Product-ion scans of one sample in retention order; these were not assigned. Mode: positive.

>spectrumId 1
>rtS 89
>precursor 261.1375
质荷比	相对强度
261.141	100
253.798	14
244.126	19
243.188	3
243.140	18
242.991	11
216.116	10
215.139	9
213.091	6
201.050	11
198.113	60
198.021	16
195.077	11
189.116	9
179.958	11
159.086	11
150.051	9
143.112	16
136.919	10
132.173	2
132.101	20
130.048	12

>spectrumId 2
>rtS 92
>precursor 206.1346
质荷比	相对强度
189.184	7
188.136	10
188.066	100
170.118	31
163.937	20
146.056	25
145.935	18

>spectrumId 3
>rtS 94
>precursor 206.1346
质荷比	相对强度
206.136	100
188.123	12
188.066	18
186.954	2
170.116	6
146.064	5
142.967	3
141.958	4
128.947	5
103.073	4
102.050	4

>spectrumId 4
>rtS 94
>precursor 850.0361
质荷比	相对强度
809.005	5
808.948	9
807.997	100
772.168	11
763.951	12
726.153	19
674.837	9
655.026	13
614.144	10
544.565	12
543.969	11
466.928	11
440.031	12
373.799	13
361.070	13
317.936	9
277.956	19
256.993	17
237.968	15
228.092	17
227.929	12

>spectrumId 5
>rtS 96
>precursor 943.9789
质荷比	相对强度
810.008	83
804.542	79
778.637	56
757.053	65
750.055	67
730.586	85
716.482	39
712.831	60
622.067	46
607.865	51
568.939	94
521.252	82
288.864	32
284.096	100
273.083	40

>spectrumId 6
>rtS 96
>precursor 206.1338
质荷比	相对强度
206.137	100
188.136	6
188.072	22
182.949	2
170.117	5
163.057	1
132.104	5
102.056	10
76.078	5

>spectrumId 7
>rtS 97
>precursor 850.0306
质荷比	相对强度
848.112	9
817.101	7
815.046	11
809.003	19
808.002	100
774.991	10
711.845	8
697.990	16
695.998	10
675.981	12
661.966	11
655.964	14
600.034	5
592.231	7
563.968	10
561.973	11
546.003	8
543.955	11
485.133	10
472.052	13
463.018	10
422.996	7
338.929	9
329.112	15
297.943	9
252.071	20
228.115	13
226.094	15

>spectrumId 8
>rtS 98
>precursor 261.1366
质荷比	相对强度
246.286	10
246.091	55
245.090	60
245.014	5
244.171	29
244.115	28
215.140	42
215.073	31
214.178	26
213.120	17
213.081	34
198.116	36
170.111	36
167.083	41
159.097	100
133.106	35
132.099	85
86.085	42

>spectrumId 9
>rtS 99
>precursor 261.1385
质荷比	相对强度
254.320	4
246.091	25
245.212	5
245.092	36
244.143	31
238.986	32
214.012	31
213.082	28
199.080	22
198.114	27
188.043	22
174.076	33
173.116	40
167.080	26
160.098	24
133.104	40
132.128	7
132.100	100
130.045	25
86.096	81
84.050	30

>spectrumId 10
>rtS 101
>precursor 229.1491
质荷比	相对强度
183.111	10
176.975	14
144.916	9
141.983	17
130.006	16
116.072	100
116.006	4

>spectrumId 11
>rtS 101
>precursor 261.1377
质荷比	相对强度
258.067	32
245.131	42
245.091	32
244.120	47
242.025	40
220.964	13
215.132	28
214.094	42
203.081	55
201.245	9
198.116	71
197.014	28
170.057	22
159.089	40
132.102	100
130.048	31
129.102	28
86.099	27

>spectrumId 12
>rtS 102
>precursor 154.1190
质荷比	相对强度
154.119	100
125.055	15
121.031	16
113.955	19

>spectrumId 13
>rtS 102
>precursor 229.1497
质荷比	相对强度
229.154	100
211.129	4
189.126	5
183.113	3
165.970	6
164.003	4
163.940	3
142.962	5
132.104	7
118.083	5
116.069	53
86.093	6

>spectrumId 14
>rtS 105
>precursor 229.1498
质荷比	相对强度
229.154	100
212.017	4
201.985	4
176.982	3
175.126	4
165.090	5
145.952	6
132.083	5
126.098	4
118.945	5
116.068	52
86.096	16

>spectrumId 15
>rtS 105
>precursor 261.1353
质荷比	相对强度
261.133	100
254.295	6
246.113	7
245.096	22
244.120	8
171.091	6
170.114	7
139.036	5
132.090	7
130.062	9

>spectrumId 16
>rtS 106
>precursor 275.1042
质荷比	相对强度
275.107	100
273.188	9
267.048	7
259.095	9
257.136	7
255.885	7
255.063	7
218.159	7
214.909	7
201.181	16
159.092	19
157.093	11
99.984	17

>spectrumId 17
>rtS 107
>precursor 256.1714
质荷比	相对强度
254.174	20
244.127	28
240.152	33
239.146	100
239.117	17
237.215	34
237.005	15
133.084	36

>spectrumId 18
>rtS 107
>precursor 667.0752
质荷比	相对强度
665.171	4
650.081	5
624.030	9
623.022	16
622.030	100
613.033	6
540.000	24
499.146	11
477.984	7
433.770	9
432.967	9
427.930	5
395.091	7
372.917	11
311.257	3
289.999	6
288.924	8
248.981	6
215.118	12
158.903	11

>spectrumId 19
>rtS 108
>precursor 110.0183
质荷比	相对强度
99.013	26
98.509	100
89.508	20

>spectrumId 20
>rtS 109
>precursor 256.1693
质荷比	相对强度
254.149	8
240.153	14
239.147	100
219.119	7
213.172	6
183.171	10
117.091	7
89.059	18

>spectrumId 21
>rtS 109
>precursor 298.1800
质荷比	相对强度
283.262	8
281.134	12
281.084	17
275.267	9
257.243	10
253.159	12
253.126	100
252.270	8
245.935	12
240.247	12
239.230	10
209.104	19
207.122	12
204.125	8
201.185	12
198.168	11
187.169	12
167.079	8
147.065	18
143.182	4
133.106	13
121.072	6
116.066	11
89.056	14

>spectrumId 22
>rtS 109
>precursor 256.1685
质荷比	相对强度
239.148	100
227.111	9
221.139	8
195.113	11
176.148	10
157.110	7
156.071	11
151.093	7
133.085	22
129.100	12

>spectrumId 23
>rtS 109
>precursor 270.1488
质荷比	相对强度
253.191	19
253.129	100
252.150	24
252.114	4
228.118	14
227.168	20
224.133	17
207.122	28
195.116	28
156.979	13
153.136	22
121.083	33

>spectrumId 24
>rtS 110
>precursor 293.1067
质荷比	相对强度
276.228	13
273.155	17
272.038	59
253.910	37
249.106	37
248.117	50
247.109	100
240.144	27
228.051	18
221.114	33
220.943	17
214.028	35
211.928	38
206.102	31
205.096	37
202.081	32
188.070	41
183.105	31
183.084	28
182.077	81
165.054	45
136.076	16
129.099	39
119.077	43
119.045	35
116.057	41
89.034	40
84.045	35

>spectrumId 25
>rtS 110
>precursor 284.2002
质荷比	相对强度
239.197	4
239.148	100
237.113	3
209.084	4
156.965	3
149.061	5
133.085	6

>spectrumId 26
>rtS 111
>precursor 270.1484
质荷比	相对强度
254.120	26
253.131	100
253.082	18
252.149	20
233.085	13
229.216	3
211.216	17
153.051	15
151.077	16
131.051	7
115.105	22
103.038	37
97.098	19
87.042	18
81.068	21

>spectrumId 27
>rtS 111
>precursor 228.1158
质荷比	相对强度
228.120	100
180.101	11
156.136	16
141.957	15
120.082	16
117.060	17
116.069	43
100.107	12
86.094	16

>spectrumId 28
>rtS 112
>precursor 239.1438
质荷比	相对强度
239.143	100
222.071	11
220.093	13
178.115	11
157.085	5
151.114	12
151.097	12
133.088	25
89.061	13

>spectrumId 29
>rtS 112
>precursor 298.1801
质荷比	相对强度
296.294	12
296.185	22
296.158	9
276.274	12
262.132	7
257.246	41
255.131	8
254.130	11
253.316	9
253.129	100
253.095	15
241.026	16
239.246	14
235.122	34
207.120	15
179.072	11
175.062	23
136.073	14
133.083	25
89.059	24

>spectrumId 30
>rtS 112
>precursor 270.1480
质荷比	相对强度
255.126	13
254.155	8
254.124	11
253.126	100
235.116	17
227.183	8
207.120	9
199.118	11
195.135	14
187.116	10
155.071	8
133.081	18
121.083	10
103.037	21
89.063	8

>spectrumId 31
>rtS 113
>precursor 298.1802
质荷比	相对强度
298.183	37
296.165	12
296.123	12
283.219	13
283.161	11
273.915	8
261.120	8
258.247	9
257.928	13
257.241	20
253.125	100
241.106	12
239.987	9
238.112	10
236.897	8
221.229	10
215.017	11
211.153	12
206.124	10
204.977	10
191.095	12
186.134	11
134.089	8
133.082	30
130.045	9
120.086	8
103.038	21
87.053	12

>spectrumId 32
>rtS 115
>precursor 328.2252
质荷比	相对强度
326.225	13
284.164	12
283.175	100
247.120	41
246.860	5
188.128	7
167.089	14
156.078	23
145.086	17
133.083	16
110.071	9

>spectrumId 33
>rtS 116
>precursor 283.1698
质荷比	相对强度
283.174	100
270.192	11
267.141	24
238.001	6
222.140	4
210.966	12
177.111	16
177.068	5
175.095	13
133.084	38
103.078	18
89.057	13

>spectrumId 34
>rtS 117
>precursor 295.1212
质荷比	相对强度
278.106	40
277.114	41
276.141	38
268.172	33
259.100	30
249.179	54
232.097	34
182.044	52
167.093	35
166.083	77
163.098	26
136.075	83
131.050	36
121.082	56
120.080	100
111.042	46
101.063	43

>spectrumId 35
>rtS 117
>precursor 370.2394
质荷比	相对强度
370.238	100
368.231	18
368.213	22
351.064	12
341.068	14
329.182	14
321.086	11
318.181	16
306.181	15
298.150	22
264.987	20
244.095	12
239.074	11
237.134	17
223.147	13
222.069	7
220.155	24
194.922	13
189.104	12
158.074	17
156.081	28

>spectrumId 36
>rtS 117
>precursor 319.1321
质荷比	相对强度
319.136	100
317.202	18
303.139	26
302.090	14
278.094	14
273.175	13
266.151	16
265.160	12
257.088	13
214.145	14
202.133	25
202.064	13
195.074	19
191.143	16
172.073	22
144.102	16
137.075	11
132.103	21

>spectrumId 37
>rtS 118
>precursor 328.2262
质荷比	相对强度
324.043	11
311.170	12
310.971	11
301.183	13
288.184	4
285.171	8
284.179	8
283.978	4
283.175	100
264.189	9
257.091	13
255.064	11
248.118	10
247.174	11
247.119	10
247.093	6
233.071	4
213.115	9
195.125	9
157.081	14
150.094	11
133.082	14
89.060	14

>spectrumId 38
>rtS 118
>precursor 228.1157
质荷比	相对强度
208.064	70
183.102	77
144.084	100

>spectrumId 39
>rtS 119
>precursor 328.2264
质荷比	相对强度
328.229	83
326.245	5
326.208	8
310.056	4
285.302	4
285.269	5
285.169	4
284.177	17
283.173	100
282.174	4
276.152	5
265.146	5
254.124	5
247.113	4
247.082	3
236.085	5
226.127	6
209.097	5
196.020	4
188.133	5
188.061	4
177.113	14
142.937	5

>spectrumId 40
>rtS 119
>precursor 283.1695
质荷比	相对强度
283.173	100
274.843	9
266.152	7
243.235	9
239.153	10
220.104	7
195.120	7
178.111	8
177.132	11
177.114	15
175.095	13
136.076	11
133.082	45
99.980	3
89.059	8
85.099	14

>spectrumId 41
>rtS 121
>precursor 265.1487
质荷比	相对强度
249.124	17
219.149	12
201.108	4
172.108	21
131.006	15
124.070	21
120.076	100

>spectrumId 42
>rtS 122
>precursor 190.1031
质荷比	相对强度
190.105	76
173.085	5
172.095	30
172.032	3
155.065	3
145.102	11
144.100	100
118.084	9

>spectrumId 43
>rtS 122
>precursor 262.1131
质荷比	相对强度
246.091	19
244.105	26
241.068	5
221.936	31
218.205	14
218.137	25
217.131	17
216.121	21
215.139	32
212.131	27
205.097	55
193.086	32
189.074	14
188.104	13
188.068	100
182.104	27
171.086	28
170.056	27
147.113	26
132.081	20
115.085	22
107.083	24
106.045	31
104.051	37

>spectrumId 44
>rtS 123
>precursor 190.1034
质荷比	相对强度
172.096	31
145.104	5
144.101	100

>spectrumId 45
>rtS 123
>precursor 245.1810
质荷比	相对强度
208.130	21
201.121	46
187.092	24
132.101	50
129.095	19
126.006	21
86.095	100

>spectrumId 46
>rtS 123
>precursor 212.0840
质荷比	相对强度
194.053	76
149.064	66
125.981	33
113.031	100

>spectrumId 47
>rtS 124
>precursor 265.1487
质荷比	相对强度
265.153	100
220.148	10
209.100	13
174.129	12
165.047	15
161.061	16
121.084	26
120.081	54
106.051	17
95.083	2

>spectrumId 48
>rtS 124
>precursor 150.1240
质荷比	相对强度
150.128	100
131.999	5
117.089	19
110.005	18

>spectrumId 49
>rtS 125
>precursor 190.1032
质荷比	相对强度
190.107	53
172.094	16
167.975	4
145.105	13
144.100	100
118.084	12

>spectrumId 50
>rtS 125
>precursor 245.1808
质荷比	相对强度
245.184	100
227.759	3
211.051	7
210.972	5
199.172	16
187.093	10
139.013	7
133.030	3
132.098	25
98.993	8
86.117	8
86.094	40

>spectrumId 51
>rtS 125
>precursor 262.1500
质荷比	相对强度
262.154	100
244.145	34
217.139	27
189.077	28
188.778	9
188.229	7
170.059	29
158.088	39
133.104	37
119.045	31
115.118	7
115.085	64
87.042	23

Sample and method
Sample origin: Homo sapiens
Mass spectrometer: maXis
Preparation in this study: Skin swab extracts analysed by LC-MS/MS on a maXis qTOF instrument.
Study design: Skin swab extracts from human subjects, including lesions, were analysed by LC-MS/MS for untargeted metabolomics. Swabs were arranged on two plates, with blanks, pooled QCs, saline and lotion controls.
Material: skin swab extract
Title: skin swabs
